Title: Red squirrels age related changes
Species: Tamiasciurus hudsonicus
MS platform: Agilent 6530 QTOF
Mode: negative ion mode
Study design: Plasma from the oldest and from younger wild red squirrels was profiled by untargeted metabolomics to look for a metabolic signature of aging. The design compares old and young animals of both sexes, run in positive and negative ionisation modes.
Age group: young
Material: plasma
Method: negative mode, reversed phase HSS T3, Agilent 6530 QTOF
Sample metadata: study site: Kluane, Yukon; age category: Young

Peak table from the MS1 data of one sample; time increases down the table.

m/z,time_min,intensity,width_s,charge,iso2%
215.869,18.49,2.9e3,8,-,-
265.851,18.49,2.1e3,20,-,-
129.936,18.49,1.2e3,13,-,-
219.848,18.50,2.2e3,9,1,73
125.873,18.50,1.6e3,34,-,-
279.867,18.50,1.5e3,43,-,-
203.885,18.50,1.5e3,20,-,-
281.866,18.50,1.4e3,8,-,-
201.889,18.51,2.2e3,12,-,-
235.859,18.51,1.5e3,12,-,-
627.372,18.51,1.4e3,7,-,-
650.259,18.51,4.4e3,12,-,-
233.862,18.51,1.9e3,30,-,-
217.865,18.51,1.8e3,25,-,-
627.377,18.51,1.8e3,5,-,-
267.848,18.51,1.4e3,29,-,-
259.816,18.51,1.3e3,37,-,-
553.301,18.51,1.2e3,4,1,-
718.247,18.51,1.2e3,7,1,-
187.874,18.51,1.2e3,17,-,-
572.241,18.52,6.5e3,12,1,42
644.242,18.52,2.7e3,12,1,25
640.229,18.52,1.9e3,14,-,-
491.201,18.53,2.8e3,3,1,-
481.165,18.53,1.9e3,5,1,35
651.273,18.53,1.8e3,4,1,-
614.211,18.54,1.4e3,12,1,-
561.233,18.55,6.4e3,5,1,-
584.295,18.55,3.1e3,10,1,-
170.870,18.55,1.3e3,22,-,-
255.822,18.56,3.2e3,81,-,-
402.286,18.56,2.7e3,5,1,-
333.205,18.56,1.2e3,5,-,-
160.842,18.56,5.7e3,11,-,-
199.805,18.56,1.3e3,5,-,-
155.865,18.56,1.1e3,6,-,-
257.819,18.57,3.1e3,76,-,-
195.812,18.57,2.4e3,5,-,-
300.199,18.57,1.4e3,5,-,-
950.494,18.58,6.0e3,5,1,28
571.178,18.58,3.8e3,7,-,-
562.068,18.58,3.1e3,4,1,-
197.808,18.58,3.0e3,5,-,-
596.045,18.58,2.8e3,3,1,97
164.835,18.58,1.9e3,11,-,-
580.123,18.58,1.5e3,6,1,-
199.804,18.58,1.5e3,3,-,-
554.101,18.58,1.4e3,4,-,-
600.041,18.58,1.4e3,2,-,-
449.175,18.58,1.4e3,5,1,41
136.891,18.58,1.2e3,11,-,-
493.162,18.59,7.0e3,7,1,36
162.839,18.59,5.2e3,12,-,-
560.068,18.59,4.0e3,4,-,-
459.202,18.59,3.4e3,6,1,-
565.160,18.59,3.1e3,6,1,15
561.144,18.59,1.9e3,5,-,-
457.185,18.59,1.8e3,6,1,-
153.868,18.59,1.7e3,6,-,-
259.171,18.59,1.5e3,5,-,-
566.153,18.59,1.5e3,7,1,-
639.163,18.59,1.3e3,7,-,-
134.892,18.60,2.7e3,46,-,-
470.275,18.60,2.1e3,5,-,-
961.379,18.60,1.4e3,6,1,-
525.169,18.60,1.3e3,8,-,-
413.218,18.61,1.7e3,6,1,-
267.113,18.62,1.5e3,11,-,-
280.621,18.63,1.2e3,4,-,-
651.334,18.66,4.5e3,4,1,-
187.874,18.66,1.2e3,23,-,-
235.859,18.66,1.2e3,17,-,-
233.861,18.66,2.0e3,22,-,-
265.852,18.66,2.0e3,28,-,-
217.865,18.66,1.7e3,45,-,-
544.295,18.66,1.2e3,18,-,-
146.936,18.67,1.3e3,19,-,-
215.165,18.68,4.1e3,5,1,-
267.847,18.68,1.4e3,13,-,-
207.054,18.68,1.2e3,7,-,-
269.839,18.69,1.9e3,62,-,-
279.865,18.70,1.6e3,4,-,-
205.840,18.71,4.8e3,47,-,-
494.310,18.73,1.2e3,4,1,-
333.194,18.76,4.7e3,5,1,-
541.339,18.76,5.0e3,5,1,10
531.309,18.76,1.8e3,5,1,50
433.188,18.76,1.7e3,4,1,-
180.973,18.77,2.6e3,48,-,-
433.192,18.77,1.6e3,6,1,-
407.281,18.78,2.1e3,5,1,-
110.976,18.79,1.5e3,45,-,-
101.936,18.80,1.2e3,34,-,-
136.893,18.81,1.1e3,15,-,-
209.834,18.81,1.6e3,42,-,-
248.961,18.82,1.7e3,43,-,-
173.926,18.86,1.6e3,38,-,-
327.217,18.86,1.5e3,4,-,-
242.946,18.86,1.8e3,20,-,-
373.202,18.88,3.2e3,5,1,-
627.373,18.91,4.6e3,5,1,10
134.865,18.93,1.6e3,22,-,-
635.343,18.94,1.7e3,5,1,-
271.835,18.94,1.5e3,31,-,-
146.936,18.94,1.2e3,15,-,-
213.149,18.94,1.2e3,6,-,-
395.208,18.95,1.4e3,5,-,-
331.248,18.97,3.3e3,4,1,-
266.102,19.01,2.6e3,5,-,-
621.291,19.02,2.3e3,6,1,-
136.893,19.03,1.2e3,25,-,-
287.612,19.04,1.2e3,12,-,-
639.371,19.06,1.7e3,6,1,-
627.286,19.06,1.7e3,5,1,21
534.302,19.06,1.3e3,3,-,-
433.188,19.07,4.6e3,5,1,-
609.331,19.07,2.1e3,5,1,-
371.208,19.11,3.3e3,5,-,-
279.867,19.11,1.5e3,20,-,-
464.302,19.11,4.9e3,5,1,9
429.241,19.11,2.2e3,5,1,44
461.253,19.12,2.0e3,5,1,-
145.929,19.12,1.2e3,42,-,-
242.944,19.13,1.7e3,5,-,-
556.327,19.15,1.6e3,5,1,-
219.848,19.16,1.5e3,7,-,-
395.208,19.20,4.3e3,7,1,-
102.956,19.20,2.4e3,44,-,-
119.908,19.20,1.8e3,49,-,-
452.301,19.21,1.8e3,4,1,-
387.286,19.21,3.0e3,4,1,-
134.865,19.23,1.7e3,17,-,-
190.928,19.24,1.9e3,22,-,-
207.051,19.25,1.4e3,10,-,-
255.823,19.26,1.9e3,17,-,-
499.327,19.26,1.4e3,5,1,-
329.234,19.27,3.5e3,5,1,-
459.252,19.27,2.3e3,6,1,36
491.262,19.27,1.9e3,4,-,-
239.068,19.28,2.6e3,6,-,-
478.317,19.28,2.6e3,5,1,-
371.206,19.29,5.7e3,5,1,-
242.946,19.31,2.0e3,23,-,-
179.054,19.32,1.2e3,43,-,-
164.926,19.33,2.2e3,46,-,-
173.927,19.33,1.5e3,11,-,-
315.199,19.33,1.3e3,5,-,-
471.242,19.34,3.0e3,18,-,-
257.176,19.36,5.8e3,4,1,-
271.833,19.36,1.3e3,3,-,-
219.847,19.36,1.2e3,10,-,-
484.287,19.38,1.5e3,5,-,-
631.154,19.38,1.2e3,3,-,-
399.203,19.39,4.0e3,9,-,-
641.179,19.39,2.0e3,10,-,-
452.278,19.40,2.3e3,5,1,49
574.195,19.40,2.2e3,8,1,-
541.163,19.40,1.6e3,6,-,-
543.169,19.40,1.3e3,6,-,-
459.201,19.41,2.9e3,7,1,-
568.171,19.41,2.5e3,7,-,-
582.141,19.41,2.2e3,7,1,-
919.408,19.41,1.8e3,5,1,-
987.389,19.41,1.2e3,7,1,-
567.175,19.42,5.3e3,7,-,-
598.060,19.42,3.2e3,4,-,-
261.186,19.42,2.8e3,6,1,-
959.394,19.42,2.1e3,5,1,25
520.140,19.42,1.9e3,4,-,-
549.206,19.42,1.5e3,5,1,49
589.161,19.42,1.5e3,8,-,-
967.391,19.42,1.4e3,4,-,-
837.426,19.42,1.2e3,6,1,-
562.084,19.43,5.9e3,4,1,69
965.410,19.43,5.0e3,5,1,-
600.058,19.43,3.2e3,4,1,-
563.159,19.43,3.1e3,7,-,-
955.383,19.43,2.8e3,6,1,50
500.216,19.43,2.5e3,4,-,-
556.119,19.43,2.4e3,4,-,-
928.357,19.43,2.0e3,5,1,-
535.158,19.43,1.9e3,5,-,-
557.140,19.43,1.8e3,4,-,-
549.201,19.43,1.7e3,5,-,-
981.375,19.43,1.5e3,6,1,-
564.155,19.43,1.5e3,5,-,-
558.130,19.43,1.3e3,3,-,-
527.186,19.44,1.9e3,8,-,-
565.157,19.44,1.6e3,8,-,-
578.147,19.44,1.5e3,5,-,-
521.168,19.44,1.2e3,6,-,-
573.193,19.45,6.8e3,8,-,-
635.162,19.46,1.3e3,8,-,-
315.196,19.46,3.1e3,4,-,-
387.182,19.46,1.6e3,4,-,-
631.151,19.46,1.4e3,9,-,-
173.924,19.47,1.2e3,4,-,-
178.977,19.49,1.9e3,7,-,-
333.206,19.49,1.5e3,5,1,-
178.974,19.50,1.3e3,6,-,-
